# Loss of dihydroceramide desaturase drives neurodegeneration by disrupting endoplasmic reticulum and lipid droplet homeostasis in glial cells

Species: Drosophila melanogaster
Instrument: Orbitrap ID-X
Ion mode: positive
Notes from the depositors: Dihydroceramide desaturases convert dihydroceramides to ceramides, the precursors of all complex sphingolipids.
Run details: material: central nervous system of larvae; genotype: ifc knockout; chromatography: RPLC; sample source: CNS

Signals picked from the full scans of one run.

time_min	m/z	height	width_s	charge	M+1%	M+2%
1.26	283.166	7.1e4	2	2	30	-
1.26	345.238	6.9e4	4	1	22	-
1.26	458.983	6.3e4	3	-	-	-
1.26	239.225	6.1e4	2	-	-	-
1.26	352.063	5.3e4	3	-	-	-
1.26	503.824	3.7e4	2	-	-	-
1.26	546.016	3.5e4	3	-	-	-
1.27	424.755	2.1e5	3	2	51	-
1.27	565.325	1.8e5	3	1	32	-
1.27	349.118	1.6e5	2	1	16	-
1.27	535.351	1.5e5	2	1	31	31
1.27	330.073	1.4e5	5	-	-	-
1.27	768.537	1.2e5	3	1	42	-
1.27	362.759	8.1e4	3	2	40	-
1.27	455.348	6.9e4	3	1	23	-
1.27	480.965	5.7e4	2	-	-	-
1.27	318.912	5.2e4	2	-	-	-
1.27	370.052	5.0e4	4	-	-	-
1.27	804.513	4.5e4	2	1	62	24
1.27	406.785	4.3e4	4	2	61	-
1.27	643.416	3.4e4	2	1	40	-
1.27	456.793	3.1e4	4	2	40	-
1.27	216.063	3.1e4	2	-	-	-
1.27	250.191	1.6e5	3	2	27	-
1.27	340.894	1.1e5	3	-	-	-
1.27	239.106	9.1e4	3	-	-	-
1.27	496.349	8.6e4	3	1	26	-
1.27	460.853	6.9e4	2	-	-	-
1.27	580.812	6.2e4	2	-	-	-
1.27	563.051	5.9e4	3	1	19	-
1.27	424.960	5.4e4	2	-	-	-
1.27	438.871	4.6e4	2	-	-	-
1.27	440.863	4.4e4	2	-	-	-
1.27	579.340	4.3e4	2	-	-	-
1.28	362.876	1.9e5	4	-	-	-
1.28	502.825	1.7e5	2	-	-	-
1.28	622.783	1.1e5	2	-	-	-
1.28	482.835	1.0e5	2	-	-	-
1.28	276.217	9.1e4	4	1	18	-
1.28	217.130	8.0e4	3	-	-	-
1.28	724.981	6.9e4	2	-	-	-
1.28	585.374	6.9e4	4	1	28	-
1.28	600.801	6.8e4	2	-	-	-
1.28	742.742	6.0e4	2	-	-	-
1.28	322.212	4.6e4	2	2	30	-
1.28	703.000	4.0e4	2	-	-	-
1.28	217.105	3.9e4	2	-	-	-
1.29	605.023	1.4e5	3	-	-	-
1.29	524.806	1.0e5	2	-	-	-
1.29	582.765	5.5e4	2	-	-	-
1.29	504.817	4.6e4	2	-	-	-
1.29	546.788	4.5e4	2	-	-	-
1.29	662.706	4.5e4	2	-	-	-
1.29	640.724	3.6e4	2	-	-	-
1.29	604.747	3.5e4	2	-	-	-
1.29	360.150	2.9e4	3	-	-	-
1.29	462.806	1.1e5	3	-	-	-
1.29	484.788	1.0e5	4	-	-	-
1.29	520.765	4.9e4	2	-	-	-
1.29	662.982	4.4e4	2	-	-	-
1.29	544.744	4.0e4	2	-	-	-
1.29	238.045	3.8e4	3	-	-	-
1.29	464.803	3.2e4	2	-	-	-
1.30	600.981	1.5e5	3	-	-	-
1.30	426.830	1.1e5	3	-	-	-
1.30	320.866	1.1e5	4	-	-	-
1.30	352.055	1.1e5	4	-	-	-
1.30	602.979	1.1e5	3	-	-	-
1.30	305.001	8.8e4	5	-	-	-
1.30	542.747	8.0e4	3	-	-	-
1.30	752.710	7.6e4	2	-	-	-
1.30	244.896	7.1e4	4	-	-	-
1.30	754.707	7.0e4	2	-	-	-
1.30	600.705	6.5e4	2	-	-	-
1.30	660.661	6.5e4	3	-	-	-
1.30	506.770	5.3e4	2	-	-	-
1.30	602.702	5.2e4	2	-	-	-
1.30	684.964	5.2e4	3	-	-	-
1.30	718.620	5.0e4	2	-	-	-
1.30	658.664	4.9e4	2	-	-	-
1.30	742.922	4.4e4	2	-	-	-
1.30	420.835	3.9e4	2	-	-	-
1.30	720.617	3.8e4	2	-	-	-
1.30	627.005	3.7e4	2	-	-	-
1.30	500.775	3.3e4	2	-	-	-
1.30	580.720	3.2e4	2	-	-	-
1.30	578.723	3.2e4	2	-	-	-
1.31	266.878	7.9e4	4	-	-	-
1.31	483.020	7.7e4	3	-	-	-
1.31	762.621	6.4e4	2	-	-	-
1.31	764.618	5.4e4	2	-	-	-
1.31	442.816	5.1e4	3	-	-	-
1.31	760.624	5.1e4	2	-	-	-
1.31	540.978	2.2e5	3	-	-	-
1.31	634.590	1.8e5	2	-	-	-
1.31	543.023	1.7e5	4	-	-	-
1.31	688.555	1.6e5	2	-	-	-
1.31	481.023	1.4e5	3	-	-	-
1.31	460.714	1.4e5	3	-	-	-
1.31	656.896	1.2e5	3	-	-	-
1.31	596.664	1.2e5	4	-	-	-
1.31	842.446	1.1e5	2	-	-	-
1.31	844.443	1.1e5	2	-	-	-
1.31	622.963	1.0e5	4	-	-	-
1.31	772.533	1.0e5	2	-	-	-
1.31	576.679	8.8e4	2	-	-	-
1.31	846.439	8.6e4	2	-	-	-
1.31	746.513	8.0e4	2	-	-	-
1.31	767.576	7.6e4	2	-	-	-
1.31	484.741	7.5e4	4	-	-	-
1.31	682.919	7.5e4	3	-	-	-
1.31	774.531	7.2e4	2	-	-	-
1.31	374.037	6.8e4	5	-	-	-
1.31	318.773	6.7e4	2	-	-	-
1.31	740.878	6.7e4	3	-	-	-
1.31	775.490	6.7e4	2	-	-	-
1.31	578.629	6.2e4	2	-	-	-
1.31	769.573	6.0e4	2	-	-	-
1.31	598.937	5.9e4	2	-	-	-
1.31	868.422	5.7e4	2	-	-	-
1.31	380.816	5.5e4	3	-	-	-
1.31	718.572	5.4e4	3	-	-	-
1.31	772.813	5.3e4	2	-	-	-
1.31	686.558	5.3e4	2	-	-	-
1.31	840.449	5.2e4	2	-	-	-
1.31	660.937	5.0e4	2	-	-	-
1.31	948.409	5.0e4	2	-	-	-
1.31	798.836	4.8e4	2	-	-	-
1.31	330.227	4.7e4	2	-	-	-
1.31	578.676	4.5e4	2	-	-	-
1.31	224.906	4.3e4	6	-	-	-
1.31	462.759	3.7e4	2	-	-	-
1.32	440.725	2.2e5	2	-	-	-
1.32	312.782	2.2e5	2	-	-	-
1.32	342.800	2.1e5	2	-	-	-
1.32	576.632	2.1e5	3	-	-	-
1.32	424.785	2.1e5	4	-	-	-
1.32	492.649	2.1e5	2	-	-	-
1.32	324.808	2.1e5	2	-	-	-
1.32	690.552	2.1e5	2	-	-	-
1.32	400.806	2.1e5	4	-	-	-
1.32	434.691	2.0e5	2	-	-	-
1.32	548.611	1.9e5	2	-	-	-
1.32	540.702	1.8e5	4	-	-	-
1.32	570.640	1.8e5	2	-	-	-
1.32	442.723	1.8e5	2	-	-	-
1.32	518.673	1.7e5	3	-	-	-
1.32	498.684	1.6e5	2	-	-	-
1.32	550.608	1.6e5	2	-	-	-
1.32	692.549	1.6e5	2	-	-	-
1.32	370.741	1.6e5	2	-	-	-
1.32	500.681	1.5e5	2	-	-	-
1.32	656.620	1.5e5	3	-	-	-
1.32	608.567	1.5e5	2	-	-	-
1.32	380.770	1.5e5	2	-	-	-
1.32	606.570	1.4e5	2	-	-	-
1.32	322.811	1.4e5	3	-	-	-
1.32	402.803	1.4e5	3	-	-	-
1.32	538.705	1.4e5	4	-	-	-
1.32	546.614	1.4e5	2	-	-	-
1.32	748.510	1.3e5	2	-	-	-
1.32	384.764	1.3e5	2	-	-	-
1.32	658.617	1.3e5	3	-	-	-
1.32	782.442	1.2e5	2	-	-	-
1.32	716.575	1.2e5	2	-	-	-
1.32	344.845	1.1e5	3	-	-	-
1.32	604.572	1.1e5	2	-	-	-
1.32	326.805	1.1e5	3	-	-	-
1.32	460.762	1.1e5	3	-	-	-
1.32	486.658	1.1e5	2	-	-	-
1.32	524.708	1.1e5	3	-	-	-
1.32	600.658	1.1e5	3	-	-	-
1.32	458.765	1.0e5	3	-	-	-
1.32	376.732	1.0e5	2	-	-	-
1.32	714.578	9.9e4	2	-	-	-
1.32	366.826	9.8e4	4	-	-	-
1.32	784.439	9.7e4	2	-	-	-
1.32	750.507	9.7e4	2	-	-	-
1.32	300.876	9.7e4	4	-	-	-
1.32	628.599	9.4e4	2	-	-	-
1.32	864.427	9.4e4	2	-	-	-
1.32	658.893	9.2e4	2	-	-	-
1.32	478.702	9.0e4	3	-	-	-
1.32	494.646	9.0e4	2	-	-	-
1.32	780.446	9.0e4	2	-	-	-
1.32	258.170	8.9e4	4	-	-	-
1.32	777.487	8.8e4	2	-	-	-
1.32	271.965	8.7e4	3	-	-	-
1.32	654.898	8.6e4	2	-	-	-
1.32	542.699	8.6e4	4	-	-	-
1.32	198.862	8.4e4	2	-	-	-
1.32	322.858	8.4e4	4	-	-	-
1.32	556.643	8.3e4	2	-	-	-
1.32	241.155	8.2e4	4	-	-	-
1.32	866.425	8.1e4	2	-	-	-
1.32	680.922	7.9e4	3	-	-	-
1.32	502.678	7.9e4	2	-	-	-
1.32	402.756	7.8e4	2	-	-	-
1.32	694.546	7.4e4	2	-	-	-
1.32	616.598	7.3e4	2	-	-	-
